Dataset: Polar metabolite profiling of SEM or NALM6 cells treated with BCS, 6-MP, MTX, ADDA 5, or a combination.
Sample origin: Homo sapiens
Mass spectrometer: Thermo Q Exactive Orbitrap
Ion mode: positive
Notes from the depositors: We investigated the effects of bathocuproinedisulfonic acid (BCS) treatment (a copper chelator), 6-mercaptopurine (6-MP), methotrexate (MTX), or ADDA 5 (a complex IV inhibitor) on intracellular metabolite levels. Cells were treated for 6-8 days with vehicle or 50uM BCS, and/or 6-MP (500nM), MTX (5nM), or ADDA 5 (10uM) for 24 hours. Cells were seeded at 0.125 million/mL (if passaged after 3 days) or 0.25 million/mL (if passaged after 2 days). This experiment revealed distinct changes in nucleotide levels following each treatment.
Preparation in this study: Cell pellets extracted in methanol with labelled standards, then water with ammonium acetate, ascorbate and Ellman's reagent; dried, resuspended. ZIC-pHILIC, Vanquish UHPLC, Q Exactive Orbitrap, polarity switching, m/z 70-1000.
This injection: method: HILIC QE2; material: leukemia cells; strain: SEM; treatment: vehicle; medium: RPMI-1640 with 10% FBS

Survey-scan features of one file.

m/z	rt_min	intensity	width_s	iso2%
290.086	3.13	2.0e6	13	-
99.079	3.13	1.8e6	4	-
85.076	3.16	1.3e7	9	-
140.082	3.16	6.4e6	25	-
123.079	3.16	4.1e6	6	-
313.102	3.16	3.8e6	12	-
139.074	3.16	1.9e6	6	-
111.067	3.16	1.7e6	4	-
79.021	3.18	1.1e7	9	-
185.092	3.33	4.4e7	6	-
98.071	3.38	4.0e7	9	-
137.071	3.38	2.0e6	22	-
122.071	3.43	7.6e6	18	3
185.092	3.48	6.5e7	16	1
167.081	3.48	1.4e7	21	-
290.086	3.48	7.1e6	15	-
149.071	3.48	6.0e6	13	-
83.060	3.48	6.0e6	18	-
99.055	3.48	3.1e6	6	-
85.040	3.48	2.4e6	6	-
101.071	3.50	1.4e7	18	-
81.045	3.50	6.0e6	18	-
149.082	3.50	5.9e6	16	-
126.102	3.50	5.5e6	28	-
111.092	3.50	2.9e6	82	-
111.066	3.50	2.7e6	16	-
153.077	3.50	2.5e6	18	-
99.075	3.50	2.3e6	16	-
139.098	3.50	2.1e6	76	-
107.060	3.50	1.8e6	16	-
124.087	3.53	2.4e8	13	-
100.063	3.53	2.1e6	16	-
112.087	3.55	5.0e6	82	-
170.081	3.55	2.0e6	15	-
137.082	3.58	4.8e6	127	-
103.087	3.58	3.0e6	29	-
136.087	3.58	2.3e6	29	-
101.035	3.60	1.9e6	18	-
125.090	3.62	1.7e7	28	-
123.079	3.62	3.3e6	19	-
99.055	3.62	2.9e6	13	-
195.076	3.62	2.0e6	35	-
113.071	3.65	4.5e7	16	-
95.060	3.65	6.7e6	15	8
136.087	3.65	1.9e6	58	-
85.076	3.70	3.9e7	9	-
167.081	3.70	5.6e6	23	-
477.950	3.72	4.6e6	36	-
450.933	3.72	4.3e6	6	12
143.081	3.84	2.4e6	20	-
85.076	3.91	3.2e7	4	-
79.021	3.91	2.8e6	17	-
124.091	3.91	2.0e6	7	-
124.082	3.91	1.8e6	6	-
445.977	3.94	6.2e7	22	12
257.076	3.94	5.6e7	55	-
343.113	3.94	1.1e7	16	-
215.102	3.94	9.4e6	15	-
180.087	3.96	6.6e6	29	-
232.081	3.96	4.2e6	12	-
140.082	3.99	8.0e6	12	-
83.060	3.99	7.2e6	12	-
172.060	3.99	3.7e6	13	-
335.105	3.99	2.2e6	15	-
101.071	4.01	1.4e7	10	-
142.097	4.01	4.1e6	12	-
110.071	4.01	3.5e6	16	-
97.076	4.01	2.6e6	15	-
101.035	4.01	2.1e6	10	-
107.060	4.01	1.8e6	12	-
112.051	4.01	1.8e6	31	-
115.050	4.01	1.7e6	10	-
123.079	4.08	4.9e6	6	-
98.071	4.11	5.6e7	29	-
85.076	4.11	3.9e7	4	-
125.090	4.11	1.8e7	36	-
81.045	4.11	6.6e6	23	-
83.060	4.11	6.3e6	7	-
258.080	4.11	6.0e6	54	-
213.087	4.11	3.3e6	19	-
87.092	4.11	3.2e6	16	-
128.118	4.11	2.6e6	17	-
301.102	4.11	2.3e6	15	-
410.940	4.11	2.3e6	19	-
139.074	4.11	2.0e6	7	-
119.081	4.11	1.9e6	15	-
99.079	4.11	1.8e6	19	-
82.052	4.11	1.8e6	19	-
124.082	4.11	1.7e6	17	-
136.062	4.18	6.9e6	7	-
99.055	4.18	3.5e6	9	-
83.060	4.23	6.9e6	7	-
143.081	4.30	8.8e6	17	-
83.060	4.30	7.1e6	6	-
122.071	4.30	5.8e6	48	-
167.093	4.30	5.3e6	101	-
126.102	4.30	5.3e6	41	-
151.098	4.30	3.8e6	28	-
125.071	4.30	2.5e6	19	-
481.048	4.30	1.7e6	17	10
